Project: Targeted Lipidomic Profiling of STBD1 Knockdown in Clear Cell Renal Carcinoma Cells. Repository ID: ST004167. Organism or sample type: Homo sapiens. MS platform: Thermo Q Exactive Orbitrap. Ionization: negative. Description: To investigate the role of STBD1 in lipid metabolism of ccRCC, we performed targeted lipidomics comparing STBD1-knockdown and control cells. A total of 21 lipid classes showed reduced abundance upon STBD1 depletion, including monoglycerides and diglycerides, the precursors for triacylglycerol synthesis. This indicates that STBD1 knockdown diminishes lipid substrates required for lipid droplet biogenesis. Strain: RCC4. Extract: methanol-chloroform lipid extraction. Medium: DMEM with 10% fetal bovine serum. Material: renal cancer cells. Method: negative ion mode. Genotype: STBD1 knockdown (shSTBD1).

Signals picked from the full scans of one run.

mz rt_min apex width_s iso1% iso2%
790.5978 12.97 5.3e4 15 - -
1030.5969 12.97 4.0e4 31 - -
453.9262 12.97 3.8e4 19 - -
537.9007 12.97 3.7e4 8 - -
457.3173 12.97 3.3e4 19 - -
474.2861 13.00 8.1e4 13 - -
582.8814 13.00 8.0e4 199 - -
941.7067 13.00 5.0e4 19 - -
521.9140 13.00 4.8e4 16 - -
311.2230 13.00 4.3e4 150 - -
233.1543 13.00 4.2e4 16 - -
396.8913 13.00 3.8e4 56 - -
211.1336 13.00 3.8e4 16 - -
215.1649 13.00 3.7e4 15 - -
1098.5825 13.00 3.5e4 16 - -
220.1466 13.00 2.8e4 39 - -
207.1386 13.00 2.7e4 44 - -
250.9816 13.00 2.6e4 52 - -
378.9185 13.02 2.0e5 13 - -
1060.6498 13.02 1.8e5 6 52 -
310.9312 13.02 1.7e5 10 - -
650.6097 13.02 1.6e5 8 - -
242.9433 13.02 1.5e5 13 - -
473.2826 13.02 1.5e5 11 - -
514.8937 13.02 1.3e5 157 - -
1023.5928 13.02 1.2e5 8 - -
940.6495 13.02 1.2e5 6 - -
221.1543 13.02 9.9e4 10 - -
908.6552 13.02 9.2e4 8 - -
985.6374 13.02 8.7e4 11 84 84
341.2333 13.02 8.0e4 13 - -
242.1761 13.02 7.7e4 18 - -
338.1974 13.02 6.9e4 13 - -
308.9165 13.02 6.8e4 164 - -
876.6494 13.02 5.9e4 10 - -
1008.6393 13.02 5.7e4 10 - -
283.1917 13.02 5.3e4 245 - -
202.9392 13.02 5.1e4 15 - -
468.8969 13.02 5.0e4 16 - -
1050.6203 13.02 4.9e4 8 - -
271.1916 13.02 4.9e4 15 - -
315.2540 13.02 4.1e4 18 - -
211.0972 13.02 3.6e4 26 - -
536.8848 13.02 3.4e4 92 - -
225.1129 13.02 3.3e4 18 - -
430.9270 13.02 3.0e4 69 - -
322.9045 13.02 2.7e4 19 - -
955.6060 13.05 2.1e5 6 63 -
446.9062 13.05 1.4e5 16 - -
236.1051 13.05 1.4e5 10 - -
941.6617 13.05 1.1e5 10 62 -
666.5105 13.05 1.0e5 182 - -
898.6994 13.05 6.4e4 10 - -
203.0597 13.05 5.8e4 15 - -
473.3066 13.05 5.1e4 67 - -
1092.5819 13.05 4.7e4 6 - -
269.1552 13.05 4.3e4 38 - -
845.6738 13.05 4.0e4 6 - -
936.5926 13.08 1.3e5 8 38 -
945.5777 13.08 7.6e4 8 - -
1004.5810 13.08 6.8e4 8 69 -
735.6260 13.08 6.5e4 8 - -
728.6421 13.08 5.5e4 6 - -
364.8777 13.08 4.7e4 5 - -
221.0243 13.08 4.0e4 5 - -
850.6313 13.10 1.9e5 8 - -
708.6070 13.10 1.4e5 8 - -
1032.7579 13.10 1.1e5 6 54 -
852.6458 13.10 6.0e4 11 - -
858.5795 13.10 4.2e4 10 - -
918.6200 13.10 4.1e4 6 - -
833.7952 13.13 1.3e5 120 - -
487.3224 13.13 2.1e4 54 - -
729.5423 13.16 1.5e5 7 - -
781.5088 13.16 6.8e4 7 47 -
791.5378 13.16 5.9e4 7 - -
771.4799 13.16 4.9e4 7 - -
698.6314 13.16 2.8e4 7 - -
835.8017 13.16 2.8e4 26 - -
887.7225 13.16 2.6e4 8 58 -
776.8156 13.16 1.9e4 50 - -
373.2236 13.16 1.7e4 51 - -
325.8627 13.16 1.7e4 51 - -
1085.7791 13.16 1.6e4 8 - -
825.7657 13.19 5.6e4 79 - -
851.7888 13.19 4.5e4 56 - -
997.6833 13.19 4.5e4 20 - -
930.6998 13.19 4.4e4 13 - -
1065.6693 13.19 2.3e4 15 - -
823.7666 13.21 1.3e5 166 - -
265.8510 13.21 2.3e4 25 - -
869.7139 13.21 2.0e4 13 - -
867.7149 13.21 1.9e4 10 - -
1133.6589 13.21 1.7e4 8 - -
901.7119 13.30 5.4e4 7 - -
1167.7824 13.30 2.9e4 20 - -
1009.7484 13.30 2.3e4 15 - -
805.5809 13.30 2.0e4 53 - -
281.2127 13.30 1.7e4 25 - -
744.5565 13.30 1.6e4 10 - -
874.6904 13.32 1.8e5 8 - -
1208.8256 13.32 9.8e4 8 68 -
648.6297 13.32 8.6e4 8 54 -
952.7070 13.32 8.6e4 7 64 -
834.7991 13.32 7.5e4 116 - -
783.5245 13.32 6.6e4 7 - -
793.5532 13.32 5.8e4 7 - -
720.6313 13.32 5.2e4 7 - -
998.6907 13.32 3.6e4 18 65 -
776.5439 13.32 3.3e4 10 - -
792.8609 13.32 2.9e4 53 - -
1020.6944 13.32 2.5e4 7 - -
773.6554 13.32 2.5e4 8 - -
834.6132 13.32 2.4e4 10 - -
772.8032 13.32 2.2e4 51 - -
594.8428 13.32 2.1e4 43 - -
870.7048 13.35 2.0e5 8 - -
572.8529 13.35 3.6e4 155 - -
537.9011 13.35 3.1e4 23 - -
732.6636 13.35 2.6e4 6 - -
672.8598 13.35 2.2e4 25 - -
257.2124 13.35 1.8e4 30 - -
241.1083 13.35 1.7e4 31 - -
964.7039 13.35 1.7e4 16 - -
494.8365 13.35 1.5e4 46 - -
402.8853 13.35 1.5e4 26 - -
588.8984 13.38 2.0e5 141 - -
736.6081 13.38 1.7e5 6 46 -
656.8859 13.38 1.1e5 156 - -
1062.6654 13.38 8.3e4 8 49 -
650.8689 13.38 7.9e4 22 - -
368.8898 13.38 5.6e4 118 - -
947.5931 13.38 5.4e4 8 - -
362.9408 13.38 4.7e4 146 - -
504.8652 13.38 4.4e4 150 - -
512.8788 13.38 4.4e4 150 - -
988.6597 13.38 3.5e4 7 - -
718.8565 13.38 3.4e4 50 - -
987.6528 13.38 3.2e4 10 - -
240.9286 13.38 2.8e4 30 - -
526.8551 13.38 2.7e4 13 - -
1168.7859 13.38 2.6e4 18 - -
1265.9828 13.38 2.5e4 26 - -
379.2692 13.38 2.3e4 46 - -
323.9096 13.38 2.3e4 26 - -
288.8589 13.38 2.1e4 15 - -
906.6296 13.38 2.1e4 13 - -
786.8439 13.38 2.0e4 53 - -
673.8760 13.38 2.0e4 15 - -
370.8869 13.38 2.0e4 31 - -
367.9071 13.38 1.9e4 53 - -
269.1762 13.38 1.9e4 53 - -
393.8942 13.38 1.8e4 51 - -
358.8613 13.38 1.7e4 10 - -
508.8770 13.38 1.6e4 40 - -
892.6253 13.40 1.7e5 8 65 -
702.5407 13.40 1.5e5 8 43 109
984.6480 13.40 9.2e4 8 - -
943.6787 13.40 5.0e4 8 - -
897.7158 13.40 4.9e4 7 - -
333.9385 13.40 4.4e4 11 - -
580.8667 13.40 4.2e4 142 - -
474.2862 13.40 3.3e4 8 - -
366.8750 13.40 2.6e4 25 - -
527.8724 13.40 2.4e4 45 - -
228.9027 13.40 2.4e4 40 - -
332.9222 13.40 2.1e4 15 - -
395.9090 13.40 2.0e4 26 - -
391.8972 13.40 1.9e4 50 - -
257.1396 13.40 1.8e4 20 - -
531.8839 13.40 1.7e4 21 - -
947.7725 13.43 6.3e4 56 77 31
720.6529 13.43 5.4e4 8 - -
667.5141 13.43 4.2e4 151 22 -
738.6637 13.43 3.6e4 13 61 -
1035.7683 13.43 3.5e4 8 - -
758.6419 13.43 2.8e4 5 - -
728.6341 13.43 2.7e4 8 - -
648.8546 13.43 2.6e4 51 - -
498.9149 13.43 2.5e4 54 - -
300.9024 13.43 2.4e4 23 - -
723.6267 13.46 1.9e5 7 52 -
820.6139 13.46 1.7e5 7 54 -
699.6118 13.46 1.0e5 10 - -
742.5565 13.46 7.3e4 7 - -
729.6373 13.46 5.2e4 10 57 -
789.5492 13.46 2.2e4 45 - -
908.6351 13.46 2.2e4 10 - -
712.6496 13.49 1.4e5 7 56 -
702.6186 13.49 1.2e5 7 46 -
840.6497 13.49 5.8e4 8 49 -
852.6493 13.49 4.8e4 12 70 -
980.7778 13.51 3.6e4 12 87 -
970.7502 13.51 2.3e4 10 77 -
714.5415 13.54 1.9e5 7 38 91
938.6923 13.54 1.3e5 7 60 -
748.6076 13.54 8.3e4 7 39 -
887.6952 13.54 6.7e4 8 - -
1006.6780 13.54 3.9e4 7 - -
984.6824 13.54 3.9e4 7 - -
634.6148 13.54 3.5e4 7 - -
769.5089 13.54 3.1e4 7 - -
570.8379 13.54 2.8e4 53 - -
792.6071 13.54 2.2e4 17 - -
664.6258 13.54 2.1e4 7 - -
867.7158 13.54 2.1e4 35 - -
779.5375 13.54 2.0e4 7 - -
255.8223 13.54 1.9e4 51 - -
626.7996 13.54 1.7e4 51 - -
675.4970 13.54 1.5e4 51 - -
694.7866 13.54 1.5e4 45 - -
1046.7738 13.57 1.8e5 8 67 21
784.6240 13.57 1.5e5 12 43 -
814.6345 13.57 1.2e5 10 50 17
710.6303 13.57 8.3e4 8 - -
700.6011 13.57 7.6e4 7 43 -
1114.7608 13.57 6.5e4 7 52 -
810.6420 13.57 3.3e4 10 47 -
882.6218 13.57 2.5e4 8 - -
744.5564 13.57 2.1e4 13 - -
920.5973 13.57 2.0e4 10 - -
758.6074 13.57 1.6e4 13 - -
1036.7446 13.60 3.8e4 7 - -
852.6112 13.60 3.0e4 10 53 -
869.7149 13.60 1.8e4 32 - -
315.8338 13.63 1.9e4 53 - -
248.9841 13.65 2.8e4 30 - -
861.7097 13.65 2.1e4 15 - -
205.8395 13.65 1.7e4 32 - -
511.8536 13.68 1.5e4 48 - -
671.5657 13.71 8.5e4 7 40 -
215.8683 13.71 2.5e4 53 - -
225.8972 13.71 2.5e4 51 - -
661.5373 13.71 2.3e4 7 - -
739.5916 13.71 2.0e4 12 - -
760.6237 13.71 2.0e4 8 44 -
716.8426 13.71 1.6e4 51 - -
713.5761 13.74 1.4e5 7 42 -
1085.7806 13.74 3.3e4 12 74 33
703.5471 13.74 3.1e4 8 62 -
712.5799 13.74 3.0e4 7 - -
900.6703 13.74 2.9e4 15 50 38
704.8159 13.74 2.8e4 51 - -
854.6267 13.74 1.8e4 13 - -
850.8207 13.74 1.6e4 50 - -
786.6394 13.76 8.0e4 12 53 14
697.5819 13.76 1.6e4 7 - -
229.9205 13.79 2.6e4 54 - -
575.8643 13.79 1.5e4 30 - -
708.6524 13.82 1.3e5 7 45 -
698.6236 13.82 1.1e5 7 - -
725.6430 13.82 4.2e4 7 - -
822.6300 13.82 3.6e4 7 - -
1010.7065 13.82 3.2e4 13 74 -
279.8570 13.82 1.7e4 51 - -
1078.6934 13.82 1.6e4 13 88 -
942.7178 13.85 1.4e5 20 60 24
674.4859 13.85 1.9e4 45 - -
306.9380 13.85 1.5e4 51 - -
888.7259 13.85 1.5e4 10 - -
872.7199 13.88 1.5e5 7 55 15
699.6268 13.88 9.4e4 10 54 16
917.7051 13.88 8.5e4 21 - -
862.6908 13.88 7.6e4 7 64 -
796.6141 13.88 7.6e4 7 55 -
1006.7849 13.88 5.7e4 15 70 -
940.7051 13.88 2.9e4 7 - -
891.6895 13.88 2.4e4 15 - -
792.6179 13.88 2.4e4 8 - -
1052.6771 13.88 2.0e4 12 - -
715.6260 13.88 1.9e4 7 - -
986.6981 13.88 1.6e4 7 - -
772.6590 13.90 3.3e4 7 - -
1048.7906 13.90 3.3e4 7 - -
638.8255 13.90 2.3e4 51 - -
966.7176 13.90 1.8e4 8 - -
1120.6637 13.90 1.5e4 7 - -
916.7019 13.96 1.6e5 23 - -
578.8696 13.96 1.1e5 161 - -
922.6522 13.96 6.9e4 11 - -
788.6402 13.96 6.7e4 13 - -
990.6397 13.96 4.4e4 6 57 -
248.9867 13.96 3.2e4 33 - -
257.8194 13.96 1.9e4 32 - -
648.4703 13.96 1.7e4 49 - -
215.0922 13.98 2.1e4 29 - -
773.4952 14.01 1.3e5 10 40 77
1037.7787 14.01 9.1e4 13 - -
298.8874 14.01 6.8e4 6 45 -
901.7105 14.01 6.7e4 8 - -
1020.6956 14.01 6.5e4 6 - -
283.1704 14.01 5.0e4 10 - -
251.1639 14.01 4.7e4 8 - -
802.6336 14.01 3.9e4 7 - -
986.7539 14.01 3.6e4 13 - -
1236.5740 14.01 3.5e4 8 - -
400.9095 14.01 3.5e4 10 - -
844.6800 14.01 2.7e4 15 - -
227.0924 14.01 2.5e4 16 - -
254.9265 14.01 2.5e4 39 - -
733.6448 14.04 1.8e5 6 49 -
693.6356 14.04 1.3e5 6 - -
473.2827 14.04 1.2e5 8 30 -
1032.6114 14.04 1.1e5 11 68 -
668.6124 14.04 1.0e5 8 55 28
886.6079 14.04 9.6e4 10 50 40
704.8863 14.04 9.3e4 6 - -
1100.5987 14.04 8.4e4 10 60 -
1011.7629 14.04 8.0e4 13 67 -
236.1052 14.04 7.3e4 10 - -
1168.5836 14.04 7.2e4 8 - -
954.5942 14.04 6.7e4 10 - -
732.6625 14.04 6.6e4 6 - -
746.6474 14.04 5.8e4 10 - -
890.6850 14.04 5.5e4 21 - -
1022.5829 14.04 5.5e4 11 58 -
984.6883 14.04 5.1e4 20 57 -
436.8775 14.04 4.6e4 143 - -
227.1286 14.04 4.5e4 15 - -
269.1395 14.04 4.0e4 13 - -
213.1129 14.04 3.8e4 23 - -
708.8281 14.04 3.6e4 51 - -
734.4982 14.04 3.2e4 73 - -
604.8724 14.04 3.0e4 86 - -
243.1965 14.04 2.9e4 28 - -
249.9641 14.04 2.8e4 16 - -
213.0766 14.04 2.1e4 18 - -
806.6186 14.07 1.2e5 8 71 -
776.5431 14.07 5.5e4 10 - -
322.9046 14.07 4.3e4 10 - -
246.8125 14.07 3.9e4 8 - -
1090.5686 14.07 3.8e4 10 - -
241.1807 14.07 3.7e4 16 - -
640.8409 14.07 3.7e4 127 - -
254.9168 14.07 3.5e4 11 - -
956.5947 14.07 3.4e4 11 - -
213.0148 14.07 2.8e4 11 - -
390.8916 14.07 2.8e4 13 - -
232.9144 14.07 2.4e4 13 - -
737.6429 14.15 4.1e4 7 - -
834.6303 14.15 3.4e4 7 52 -
756.5719 14.17 1.6e4 7 - -
867.7157 14.23 1.8e4 77 62 98
739.6586 14.29 1.0e5 8 59 -
756.5890 14.29 4.2e4 7 - -
836.6454 14.31 1.0e5 7 65 -
1050.7799 14.31 5.3e4 6 63 -
860.8482 14.31 1.7e4 66 - -
790.6565 14.31 1.6e4 7 - -
708.6518 14.34 1.8e5 6 53 -
876.7073 14.34 1.5e5 6 58 30
698.6233 14.34 1.4e5 6 43 -
972.7646 14.34 1.3e5 8 56 40
568.8408 14.34 4.9e4 161 - -
948.7756 14.34 3.9e4 49 - -
663.8475 14.34 2.0e4 26 - -
498.9145 14.34 1.9e4 81 - -
626.7994 14.34 1.9e4 23 - -
673.8760 14.34 1.9e4 34 - -
1004.7698 14.34 1.7e4 6 - -
830.7623 14.34 1.6e4 25 - -
764.6392 14.37 1.8e5 8 62 -
785.5403 14.37 8.7e4 6 - -
650.6461 14.37 7.5e4 8 - -
724.8732 14.37 7.3e4 119 - -
980.7702 14.37 5.7e4 10 72 -
673.4818 14.37 5.5e4 234 - -
714.8444 14.37 5.3e4 147 - -
808.6367 14.37 5.2e4 6 - -
792.8608 14.37 4.8e4 13 - -
795.5688 14.37 3.9e4 6 - -
735.6627 14.37 3.4e4 6 - -
788.5457 14.37 3.3e4 23 38 -
605.8892 14.37 3.3e4 91 - -
718.8562 14.37 3.0e4 56 - -
786.8433 14.37 2.9e4 20 - -
778.5589 14.37 2.8e4 6 - -
317.9517 14.37 1.7e4 76 - -
844.8028 14.37 1.7e4 33 - -
438.8745 14.37 1.6e4 33 - -
579.8731 14.37 1.6e4 36 - -
431.2596 14.37 1.5e4 86 - -
998.7795 14.40 1.1e5 6 70 66
646.8571 14.40 8.1e4 89 9 32
1076.7961 14.40 4.3e4 8 68 -
782.8320 14.40 3.8e4 81 - -
704.8155 14.40 3.0e4 86 - -
772.8028 14.40 2.5e4 79 - -
716.8426 14.40 2.5e4 46 - -
595.8601 14.40 2.4e4 61 - -
1025.7973 14.40 2.3e4 7 - -
1048.7561 14.40 2.1e4 6 - -
832.6073 14.40 2.0e4 112 - -
634.8898 14.40 2.0e4 26 - -
453.9267 14.40 2.0e4 99 - -
385.9394 14.40 2.0e4 72 - -
835.8012 14.40 1.9e4 71 - -
594.8429 14.40 1.8e4 86 - -
672.8602 14.40 1.7e4 58 - -
776.8153 14.40 1.7e4 74 - -
